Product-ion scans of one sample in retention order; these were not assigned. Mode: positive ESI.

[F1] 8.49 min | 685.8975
133.085 (100), 102.067 (44), 124.080 (43), 177.112 (43), 326.244 (36), 146.093 (32), 117.090 (22), 453.343 (20), 681.856 (19), 370.234 (19), 221.139 (18), 144.077 (17), 230.248 (17), 340.259 (17), 155.098 (17), 168.107 (16), 188.103 (16), 439.328 (16)

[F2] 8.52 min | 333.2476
326.244 (100), 220.168 (99), 150.129 (37), 276.708 (32), 114.091 (28), 213.159 (27), 142.086 (24), 196.134 (20), 185.166 (17), 327.245 (10), 275.209 (10), 109.100 (10), 129.102 (9), 264.103 (9), 333.250 (7), 164.126 (6), 277.213 (6), 201.040 (5)

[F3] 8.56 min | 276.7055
220.089 (100), 192.094 (48), 232.132 (34), 205.101 (21), 235.112 (20), 203.086 (18), 131.084 (15), 218.191 (12), 129.101 (12), 115.053 (10), 190.079 (9), 260.200 (8), 231.080 (8), 263.105 (7), 156.102 (7), 129.069 (6), 191.084 (4), 131.049 (4)

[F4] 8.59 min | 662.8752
133.085 (100), 124.080 (57), 177.112 (49), 102.067 (48), 146.093 (37), 221.139 (24), 155.098 (24), 168.107 (20), 144.076 (17), 166.090 (15), 117.091 (13), 199.125 (13), 188.103 (10), 190.121 (10), 99.079 (10), 157.122 (7), 232.129 (7), 210.116 (7)

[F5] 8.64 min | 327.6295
130.064 (100), 131.067 (9), 129.100 (6), 101.106 (5), 281.256 (5), 257.062 (5), 210.222 (5), 170.059 (5), 109.099 (4), 116.965 (4), 159.093 (4), 97.100 (4), 137.130 (4), 232.062 (4), 174.096 (3), 208.112 (3), 228.029 (3), 96.088 (3)

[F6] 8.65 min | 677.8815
133.085 (100), 124.080 (61), 177.113 (57), 102.066 (52), 146.093 (30), 356.217 (29), 144.077 (21), 469.302 (20), 166.090 (20), 370.235 (18), 168.107 (18), 221.138 (17), 117.090 (16), 188.103 (16), 155.098 (15), 343.197 (15), 199.126 (14), 190.119 (12)

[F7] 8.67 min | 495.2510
136.042 (100), 362.236 (57), 134.026 (51), 344.225 (36), 118.032 (23), 147.112 (17), 130.086 (10), 363.240 (9), 324.290 (7), 326.215 (7), 345.228 (6), 137.045 (5), 138.038 (5), 191.179 (4), 209.190 (4), 129.102 (4), 121.101 (4), 495.257 (3)

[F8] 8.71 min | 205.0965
203.085 (100), 202.077 (78), 205.100 (78), 190.078 (67), 155.061 (62), 127.053 (61), 115.053 (47), 189.070 (42), 178.078 (31), 128.060 (24), 116.062 (19), 165.070 (19), 126.047 (16), 144.056 (16), 145.064 (13), 179.082 (12), 177.068 (9), 191.082 (8)

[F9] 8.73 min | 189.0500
115.053 (100), 163.087 (16), 178.079 (15), 164.104 (13), 116.057 (11), 143.049 (9), 103.053 (8), 176.107 (6), 150.090 (5), 105.043 (4), 155.059 (4), 106.010 (4), 118.065 (4), 128.062 (3), 119.061 (3), 123.064 (3), 165.070 (3), 107.087 (3)

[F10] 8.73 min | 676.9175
133.085 (100), 356.217 (54), 177.112 (51), 102.066 (48), 124.080 (47), 469.302 (42), 146.093 (30), 343.198 (29), 117.090 (26), 155.099 (26), 328.222 (20), 166.090 (19), 157.122 (19), 201.123 (18), 144.077 (17), 221.139 (17), 168.106 (16), 188.104 (15)

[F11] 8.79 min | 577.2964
133.085 (100), 263.139 (83), 116.070 (74), 102.066 (73), 124.080 (59), 287.175 (44), 315.171 (38), 120.080 (32), 177.112 (30), 146.093 (29), 155.098 (22), 317.151 (18), 144.077 (17), 202.087 (15), 117.090 (11), 264.142 (11), 168.107 (10), 166.090 (10)

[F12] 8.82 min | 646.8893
133.085 (100), 124.080 (56), 102.066 (56), 177.112 (54), 146.093 (37), 155.098 (22), 166.090 (19), 221.138 (18), 168.107 (18), 144.076 (15), 117.090 (14), 99.079 (12), 157.122 (12), 188.103 (11), 199.126 (10), 441.270 (9), 328.186 (9), 190.120 (9)

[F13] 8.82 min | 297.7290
191.086 (100), 279.103 (67), 100.111 (56), 219.080 (48), 105.034 (43), 129.102 (37), 236.080 (37), 190.078 (32), 135.119 (30), 220.085 (30), 115.053 (28), 109.101 (26), 192.090 (26), 284.259 (24), 157.138 (23), 223.110 (23), 146.069 (22), 269.126 (21)

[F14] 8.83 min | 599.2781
133.085 (100), 102.066 (77), 124.080 (61), 177.112 (36), 146.094 (29), 155.098 (16), 144.076 (15), 117.090 (12), 599.284 (10), 168.107 (10), 221.138 (8), 131.069 (8), 99.079 (8), 166.090 (7), 111.072 (6), 115.075 (5), 188.103 (5), 134.089 (5)

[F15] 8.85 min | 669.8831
356.218 (100), 469.302 (65), 133.085 (52), 328.223 (40), 129.102 (32), 370.234 (32), 570.329 (29), 239.139 (29), 124.080 (29), 102.067 (28), 177.112 (26), 200.128 (22), 146.093 (22), 253.154 (19), 357.222 (19), 470.305 (16), 257.150 (15), 172.133 (14)

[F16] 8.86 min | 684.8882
370.234 (100), 483.317 (50), 253.155 (40), 342.239 (31), 133.085 (30), 271.166 (25), 371.236 (19), 124.080 (18), 177.112 (18), 129.101 (17), 343.198 (15), 102.067 (14), 214.144 (14), 484.320 (13), 578.326 (10), 146.094 (9), 201.124 (9), 680.879 (9)

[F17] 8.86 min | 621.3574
133.085 (100), 124.080 (59), 177.112 (54), 102.067 (46), 356.217 (42), 146.093 (33), 155.099 (27), 469.302 (24), 168.107 (23), 328.224 (20), 221.138 (18), 200.128 (15), 117.091 (14), 129.102 (13), 166.091 (13), 232.129 (13), 144.076 (12), 239.139 (11)

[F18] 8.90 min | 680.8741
370.234 (100), 483.317 (49), 253.155 (43), 271.166 (28), 342.239 (25), 343.198 (22), 133.085 (15), 371.237 (14), 484.321 (14), 201.124 (13), 680.878 (13), 129.101 (12), 596.400 (11), 356.219 (9), 124.080 (9), 102.067 (8), 456.281 (8), 143.117 (7)

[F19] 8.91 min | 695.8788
370.235 (100), 483.317 (52), 133.085 (47), 253.154 (43), 342.239 (38), 271.166 (31), 691.870 (31), 695.882 (28), 124.080 (25), 692.373 (24), 177.112 (22), 102.066 (21), 371.235 (18), 146.093 (18), 214.144 (17), 692.875 (16), 129.101 (16), 484.321 (15)

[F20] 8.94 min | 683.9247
370.234 (100), 483.318 (52), 133.085 (46), 253.155 (39), 342.239 (29), 124.080 (26), 271.165 (25), 102.066 (23), 177.112 (20), 343.198 (19), 371.236 (18), 484.320 (14), 201.124 (12), 146.093 (12), 596.400 (12), 117.090 (11), 155.099 (9), 129.102 (8)

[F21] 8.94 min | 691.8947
370.234 (100), 133.085 (85), 253.155 (53), 483.318 (49), 177.112 (45), 124.080 (45), 102.066 (41), 146.093 (34), 117.090 (33), 271.165 (28), 342.239 (26), 144.077 (19), 221.138 (18), 155.098 (18), 166.090 (17), 168.107 (17), 371.235 (17), 484.321 (14)

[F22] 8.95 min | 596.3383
133.085 (100), 102.066 (71), 285.124 (55), 124.080 (48), 177.112 (38), 302.150 (34), 159.091 (31), 295.202 (29), 146.094 (28), 267.207 (27), 144.076 (27), 166.091 (19), 117.090 (18), 116.070 (15), 155.098 (15), 297.182 (14), 168.106 (12), 286.127 (11)

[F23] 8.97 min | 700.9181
133.085 (100), 370.234 (77), 483.318 (50), 253.154 (42), 177.113 (42), 102.067 (38), 271.165 (36), 124.080 (35), 201.123 (28), 117.090 (26), 343.198 (26), 342.238 (21), 166.091 (21), 146.093 (21), 698.880 (19), 371.236 (18), 490.266 (17), 596.402 (16)

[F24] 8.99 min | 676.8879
133.085 (100), 102.066 (56), 124.080 (49), 356.218 (40), 177.112 (36), 146.093 (27), 239.139 (27), 129.102 (25), 144.076 (24), 117.090 (22), 99.080 (21), 328.223 (21), 182.118 (19), 166.090 (19), 155.099 (16), 469.302 (14), 201.124 (13), 253.155 (11)

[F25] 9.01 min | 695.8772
133.086 (100), 102.066 (61), 124.080 (50), 177.113 (47), 144.076 (27), 146.093 (26), 166.090 (21), 99.079 (18), 117.090 (18), 155.098 (16), 157.122 (13), 115.074 (13), 188.103 (13), 168.107 (11), 695.870 (10), 253.155 (9), 370.234 (9), 210.118 (8)

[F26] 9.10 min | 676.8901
133.085 (100), 124.080 (56), 177.112 (50), 102.066 (50), 146.093 (39), 356.219 (35), 117.090 (22), 370.233 (22), 469.301 (21), 221.138 (19), 155.098 (18), 672.877 (17), 166.090 (16), 168.107 (16), 144.076 (16), 328.223 (15), 253.154 (14), 199.125 (14)

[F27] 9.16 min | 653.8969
133.085 (100), 124.080 (67), 177.112 (53), 102.066 (50), 117.090 (42), 155.099 (28), 328.186 (28), 146.094 (27), 168.107 (20), 356.218 (19), 650.858 (17), 221.140 (15), 650.356 (14), 199.125 (13), 342.204 (13), 144.077 (13), 300.193 (13), 188.103 (11)

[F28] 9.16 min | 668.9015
133.085 (100), 356.218 (61), 102.067 (52), 124.079 (47), 117.090 (41), 177.112 (41), 146.093 (40), 328.223 (27), 469.302 (24), 144.076 (22), 221.139 (20), 239.139 (20), 200.127 (20), 455.288 (19), 357.221 (16), 129.102 (16), 168.107 (15), 166.090 (15)

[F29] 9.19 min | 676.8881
253.155 (100), 370.233 (92), 342.238 (41), 271.165 (34), 129.102 (33), 187.108 (28), 329.182 (27), 182.118 (27), 483.317 (25), 133.085 (20), 214.144 (19), 143.117 (19), 196.133 (19), 371.237 (18), 460.222 (16), 254.157 (14), 102.066 (13), 124.079 (13)

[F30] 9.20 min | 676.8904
370.234 (100), 253.155 (65), 483.317 (53), 271.165 (40), 342.239 (33), 371.236 (19), 133.085 (19), 484.321 (13), 577.338 (12), 143.117 (12), 182.117 (11), 200.128 (10), 329.182 (10), 177.112 (10), 124.080 (10), 254.157 (9), 676.895 (9), 102.066 (8)

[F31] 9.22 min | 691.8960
133.086 (100), 177.112 (52), 102.066 (51), 253.155 (50), 384.249 (49), 124.080 (48), 370.234 (48), 146.093 (33), 267.171 (32), 687.885 (29), 497.333 (28), 117.090 (26), 271.165 (25), 221.138 (23), 166.090 (20), 285.181 (20), 688.386 (20), 155.098 (20)

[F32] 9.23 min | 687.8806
133.085 (100), 177.112 (56), 124.080 (52), 370.234 (49), 253.154 (44), 102.066 (43), 687.886 (40), 146.093 (38), 384.250 (25), 271.165 (25), 117.090 (25), 483.318 (23), 168.107 (20), 155.099 (19), 221.139 (19), 166.090 (19), 99.079 (19), 267.170 (18)

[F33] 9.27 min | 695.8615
133.085 (100), 177.113 (50), 124.080 (46), 102.066 (38), 695.870 (37), 146.093 (35), 117.090 (21), 155.098 (20), 221.138 (20), 384.249 (19), 166.090 (18), 99.079 (17), 168.107 (17), 199.125 (15), 157.122 (15), 144.077 (14), 267.170 (14), 188.104 (12)

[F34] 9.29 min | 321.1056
105.032 (100), 121.027 (88), 175.006 (71), 133.029 (49), 148.113 (47), 116.999 (43), 193.015 (36), 129.100 (36), 105.069 (32), 265.052 (32), 106.035 (31), 228.068 (27), 299.058 (26), 131.047 (25), 180.091 (24), 191.083 (24), 263.036 (24), 179.083 (22)

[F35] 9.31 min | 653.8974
133.085 (100), 342.202 (67), 124.080 (57), 177.112 (54), 102.067 (42), 225.124 (35), 455.286 (31), 146.093 (28), 117.090 (27), 243.135 (22), 144.077 (22), 155.099 (21), 166.090 (19), 221.139 (18), 168.107 (17), 314.207 (15), 568.361 (13), 188.103 (12)

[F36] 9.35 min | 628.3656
133.085 (100), 124.080 (60), 102.066 (54), 177.112 (46), 146.093 (34), 155.098 (21), 117.091 (21), 129.101 (19), 168.107 (18), 144.076 (17), 221.139 (16), 335.126 (15), 166.090 (14), 188.103 (14), 199.125 (8), 243.182 (8), 210.115 (7), 232.129 (7)

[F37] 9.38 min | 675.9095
370.234 (100), 133.085 (67), 483.317 (55), 124.080 (45), 342.239 (41), 177.112 (37), 102.067 (28), 253.155 (27), 214.144 (27), 146.093 (25), 129.102 (25), 569.348 (24), 371.237 (22), 271.165 (18), 117.090 (16), 569.850 (15), 168.107 (15), 186.148 (15)

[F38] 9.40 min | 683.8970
370.234 (100), 133.085 (89), 124.080 (47), 483.318 (46), 102.066 (45), 177.112 (43), 253.155 (41), 342.239 (33), 117.090 (32), 146.094 (30), 271.166 (25), 371.236 (22), 221.138 (19), 129.101 (18), 155.099 (17), 214.143 (15), 484.319 (14), 166.090 (13)

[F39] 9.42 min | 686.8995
682.893 (100), 370.234 (74), 683.394 (74), 133.085 (40), 683.896 (36), 253.155 (36), 483.317 (32), 342.239 (28), 686.907 (25), 271.165 (22), 124.080 (22), 102.066 (22), 177.112 (19), 356.218 (17), 129.101 (16), 371.237 (14), 117.090 (14), 684.398 (13)

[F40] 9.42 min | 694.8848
361.105 (100), 362.108 (10), 694.891 (5), 379.115 (4), 133.085 (4), 288.076 (4), 370.233 (3), 124.080 (2)

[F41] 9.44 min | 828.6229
356.218 (100), 239.139 (49), 328.223 (46), 469.302 (45), 129.102 (43), 200.128 (27), 182.117 (23), 329.183 (23), 187.108 (22), 561.348 (22), 172.133 (21), 257.150 (21), 357.221 (20), 470.304 (16), 133.086 (14), 340.258 (12), 721.422 (10), 270.183 (10)

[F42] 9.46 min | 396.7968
130.049 (100), 147.075 (32), 219.081 (12), 101.070 (11), 265.086 (10), 129.066 (10), 115.053 (9), 187.038 (8), 191.085 (7), 203.086 (7), 131.053 (5), 109.100 (5), 235.206 (4), 95.084 (3), 105.031 (3), 193.101 (3), 270.243 (3), 336.254 (3)

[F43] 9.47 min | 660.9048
356.218 (100), 469.302 (61), 328.223 (40), 239.139 (24), 561.351 (23), 129.102 (23), 200.128 (20), 133.085 (18), 357.221 (18), 561.852 (15), 470.305 (15), 257.150 (12), 172.134 (11), 660.911 (10), 329.182 (10), 102.066 (9), 124.080 (9), 177.112 (9)

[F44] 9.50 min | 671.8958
133.085 (100), 124.080 (54), 177.112 (50), 102.066 (44), 671.901 (38), 356.218 (35), 370.235 (29), 146.094 (27), 117.090 (23), 99.080 (22), 157.122 (20), 155.098 (20), 166.090 (20), 469.301 (20), 221.138 (18), 129.101 (16), 168.107 (16), 483.317 (15)

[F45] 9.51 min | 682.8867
384.249 (100), 267.170 (76), 370.234 (66), 497.333 (49), 253.155 (46), 285.181 (42), 483.317 (30), 356.254 (30), 271.165 (27), 133.085 (26), 143.117 (25), 385.252 (21), 577.336 (21), 342.238 (18), 682.893 (18), 679.884 (18), 214.144 (16), 577.838 (15)

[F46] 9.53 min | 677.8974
370.233 (100), 253.154 (52), 483.317 (50), 133.085 (46), 342.238 (33), 271.165 (30), 356.218 (26), 384.249 (26), 124.079 (23), 129.101 (22), 102.066 (21), 177.112 (20), 267.170 (19), 371.237 (19), 214.144 (17), 469.301 (17), 146.093 (15), 117.090 (14)

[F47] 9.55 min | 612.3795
356.217 (100), 133.085 (82), 129.102 (54), 469.301 (51), 124.080 (49), 102.066 (47), 381.042 (45), 146.093 (43), 177.112 (42), 328.222 (42), 239.140 (36), 200.128 (31), 155.098 (30), 257.148 (24), 117.090 (22), 227.174 (21), 172.133 (21), 243.181 (20)

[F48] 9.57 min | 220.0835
191.085 (100), 192.092 (33), 189.070 (14), 190.077 (13), 165.070 (9), 193.096 (4), 115.053 (3)

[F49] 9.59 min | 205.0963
203.085 (100), 202.078 (91), 155.060 (52), 190.077 (48), 127.054 (35), 189.070 (34), 178.078 (22), 128.061 (22), 165.070 (13), 191.082 (8), 142.041 (8), 115.053 (7), 145.065 (6), 179.083 (6), 126.046 (6), 156.063 (5), 201.069 (4), 114.045 (4)

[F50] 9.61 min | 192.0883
192.092 (100), 189.070 (90), 190.077 (50), 165.070 (41), 115.053 (7), 166.074 (6), 152.062 (5), 164.061 (4), 178.077 (3), 176.062 (3), 187.055 (2)

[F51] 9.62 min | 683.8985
384.250 (100), 267.170 (55), 497.333 (48), 285.181 (33), 253.155 (30), 370.234 (30), 356.254 (27), 133.085 (20), 385.252 (18), 271.164 (17), 143.118 (15), 577.337 (14), 483.318 (14), 679.886 (14), 177.112 (14), 498.337 (13), 214.144 (13), 683.900 (12)

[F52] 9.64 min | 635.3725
384.249 (100), 267.170 (89), 133.085 (51), 285.181 (44), 497.333 (44), 102.066 (33), 356.253 (32), 124.080 (31), 146.093 (24), 385.253 (23), 177.112 (23), 214.143 (19), 632.472 (18), 117.090 (18), 196.133 (17), 232.129 (16), 528.812 (15), 186.149 (14)

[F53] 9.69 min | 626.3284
626.334 (100), 133.085 (40), 102.066 (28), 124.080 (23), 177.112 (12), 146.093 (12), 117.090 (7), 144.077 (5), 155.098 (5), 166.090 (4), 168.107 (4), 188.103 (3), 99.080 (3), 221.139 (3), 131.069 (3), 115.074 (3), 598.340 (2), 232.130 (2)

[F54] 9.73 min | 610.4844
133.085 (100), 124.080 (65), 102.067 (61), 177.112 (35), 146.093 (30), 117.090 (20), 144.076 (18), 166.090 (15), 99.079 (14), 155.098 (11), 168.107 (10), 188.103 (9), 221.139 (8), 115.074 (6), 134.089 (6), 131.070 (6), 157.123 (6), 199.124 (6)

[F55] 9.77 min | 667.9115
133.085 (100), 124.080 (57), 177.112 (57), 102.067 (49), 370.234 (38), 146.093 (34), 117.090 (31), 99.079 (21), 221.138 (21), 155.098 (20), 144.076 (20), 483.318 (20), 168.107 (17), 166.090 (17), 157.122 (15), 342.238 (15), 188.102 (15), 129.101 (13)

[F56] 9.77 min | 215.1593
191.086 (100), 192.093 (40), 189.070 (24), 190.077 (21), 115.055 (11), 165.069 (11), 114.090 (5), 134.979 (4), 109.990 (3), 155.077 (3), 131.033 (3), 156.161 (3), 98.058 (3), 130.005 (3), 163.040 (3), 97.075 (3), 157.011 (3), 184.110 (2)

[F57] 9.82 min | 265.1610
191.086 (100), 192.092 (74), 220.090 (65), 95.085 (21), 115.054 (17), 202.077 (17), 203.086 (16), 219.080 (16), 221.090 (15), 165.068 (12), 192.111 (11), 193.100 (11), 127.052 (10), 109.100 (10), 105.033 (8), 190.076 (8), 145.062 (7), 204.091 (6)

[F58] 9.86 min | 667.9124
133.086 (100), 177.112 (50), 124.080 (49), 102.067 (46), 146.093 (37), 356.218 (28), 117.090 (23), 155.099 (20), 221.139 (19), 168.107 (18), 469.303 (17), 370.233 (17), 144.076 (17), 199.125 (15), 166.090 (13), 328.224 (12), 483.318 (11), 258.243 (11)

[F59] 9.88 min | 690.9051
133.085 (100), 177.112 (51), 124.080 (50), 102.067 (48), 146.093 (34), 267.171 (27), 117.090 (27), 384.250 (24), 221.139 (23), 155.099 (22), 168.108 (18), 686.895 (18), 199.125 (13), 258.243 (13), 687.395 (13), 166.090 (12), 285.182 (12), 497.334 (12)

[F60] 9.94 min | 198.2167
98.059 (100), 124.109 (63), 154.074 (54), 169.131 (45), 192.092 (39), 191.086 (34), 100.075 (32), 142.040 (30), 110.017 (23), 108.078 (22), 141.026 (21), 115.052 (20), 129.070 (19), 151.125 (19), 128.060 (17), 114.054 (17), 96.077 (16), 195.111 (15)

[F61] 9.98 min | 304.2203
245.118 (100), 275.129 (80), 215.108 (69), 236.112 (27), 208.099 (25), 216.111 (23), 222.114 (22), 209.107 (20), 207.091 (17), 234.112 (17), 252.127 (16), 200.081 (10), 246.125 (10), 201.081 (10), 202.098 (9), 257.121 (8), 183.103 (8), 266.128 (8)

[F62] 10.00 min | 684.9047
370.234 (100), 253.155 (66), 133.085 (63), 483.318 (47), 271.165 (43), 124.080 (37), 177.112 (32), 102.067 (30), 342.239 (28), 146.094 (23), 117.090 (19), 371.237 (18), 585.351 (16), 155.099 (15), 168.107 (13), 484.322 (13), 144.076 (12), 143.117 (12)

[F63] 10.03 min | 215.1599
191.085 (100), 192.093 (39), 190.080 (28), 98.058 (21), 138.127 (13), 114.047 (13), 126.073 (12), 154.075 (11), 115.054 (10), 128.065 (10), 184.152 (10), 165.070 (10), 142.040 (10), 204.093 (9), 193.096 (9), 133.036 (8), 189.071 (8), 136.072 (8)

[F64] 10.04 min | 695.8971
133.085 (100), 124.080 (52), 177.112 (51), 102.066 (44), 146.093 (36), 117.090 (28), 221.139 (21), 144.076 (17), 155.099 (16), 370.235 (15), 166.090 (15), 188.103 (14), 695.896 (14), 168.107 (14), 199.125 (13), 99.079 (13), 253.154 (13), 232.130 (9)

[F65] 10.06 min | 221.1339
191.086 (100), 192.092 (37), 130.978 (28), 202.077 (16), 189.070 (16), 203.088 (13), 204.094 (13), 190.076 (10), 165.071 (8), 134.955 (7), 115.055 (7), 191.110 (7), 130.062 (6), 105.033 (6), 189.103 (5), 158.076 (4), 123.053 (4), 143.090 (4)

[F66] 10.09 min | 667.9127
370.234 (100), 253.155 (68), 483.317 (50), 271.165 (40), 342.239 (28), 133.085 (21), 568.358 (21), 371.237 (18), 484.321 (13), 143.118 (11), 568.860 (11), 667.918 (11), 182.118 (11), 200.128 (11), 124.080 (10), 177.112 (10), 102.066 (10), 254.158 (10)

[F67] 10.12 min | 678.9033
133.085 (100), 124.080 (56), 177.113 (51), 102.066 (50), 146.094 (34), 370.234 (32), 117.090 (26), 678.909 (24), 221.139 (22), 155.099 (21), 253.155 (21), 168.107 (16), 271.166 (16), 144.077 (16), 483.317 (14), 166.090 (14), 199.126 (12), 188.103 (11)

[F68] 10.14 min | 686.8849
133.085 (100), 102.066 (52), 177.112 (47), 124.080 (45), 686.892 (41), 146.093 (29), 117.090 (25), 155.099 (18), 166.090 (15), 144.077 (15), 221.139 (14), 168.107 (14), 199.125 (12), 370.233 (11), 188.103 (10), 99.080 (9), 115.074 (8), 253.154 (8)

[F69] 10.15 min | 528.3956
133.085 (100), 189.122 (81), 102.066 (78), 124.079 (52), 177.111 (34), 126.090 (32), 100.112 (28), 111.072 (22), 144.077 (20), 117.090 (18), 166.090 (16), 146.093 (16), 218.096 (13), 467.365 (13), 131.070 (12), 312.289 (12), 113.059 (11), 330.686 (11)

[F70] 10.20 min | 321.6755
295.683 (100), 314.194 (54), 304.689 (49), 248.144 (37), 305.185 (32), 313.695 (30), 230.135 (27), 272.945 (26), 202.117 (25), 312.678 (25), 197.103 (25), 291.176 (25), 285.177 (24), 142.057 (23), 263.151 (22), 163.013 (22), 293.208 (22), 120.082 (21)

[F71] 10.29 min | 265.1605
95.084 (100), 224.237 (51), 109.100 (41), 123.117 (12), 225.240 (9), 191.085 (6), 96.089 (5), 97.101 (5), 110.103 (4), 137.132 (3), 128.143 (3), 142.158 (3), 156.174 (3), 192.093 (3), 182.192 (2), 165.162 (2)

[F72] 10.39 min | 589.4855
133.085 (100), 102.066 (96), 124.080 (60), 306.241 (57), 177.112 (38), 146.093 (38), 117.091 (25), 168.107 (20), 155.099 (16), 307.245 (15), 166.090 (12), 115.074 (11), 144.076 (11), 99.079 (9), 111.071 (8), 188.102 (7), 221.139 (7), 134.088 (6)

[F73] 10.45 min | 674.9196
133.085 (100), 124.080 (56), 177.112 (53), 102.066 (52), 146.093 (36), 155.099 (21), 117.090 (20), 221.138 (19), 168.107 (18), 199.125 (14), 166.090 (12), 384.250 (11), 267.171 (9), 243.151 (9), 144.076 (9), 265.165 (9), 115.075 (8), 188.104 (8)

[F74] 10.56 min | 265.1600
95.085 (100), 109.100 (43), 224.237 (41), 123.117 (14), 97.101 (12), 96.088 (8), 225.240 (7), 192.093 (4), 110.102 (4), 191.086 (4), 128.143 (3), 168.175 (3), 142.157 (3), 98.984 (3), 111.116 (3), 112.111 (2), 165.164 (2)

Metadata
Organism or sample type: Photorhabdus or Xenorhabdus
Instrument: impact
Preparation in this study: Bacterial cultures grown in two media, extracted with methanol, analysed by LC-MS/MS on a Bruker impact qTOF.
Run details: method: Bruker impact qTOF LC-MS/MS; material: bacterial culture extract; extract: methanol
Title: PhotoXeno Thai screen
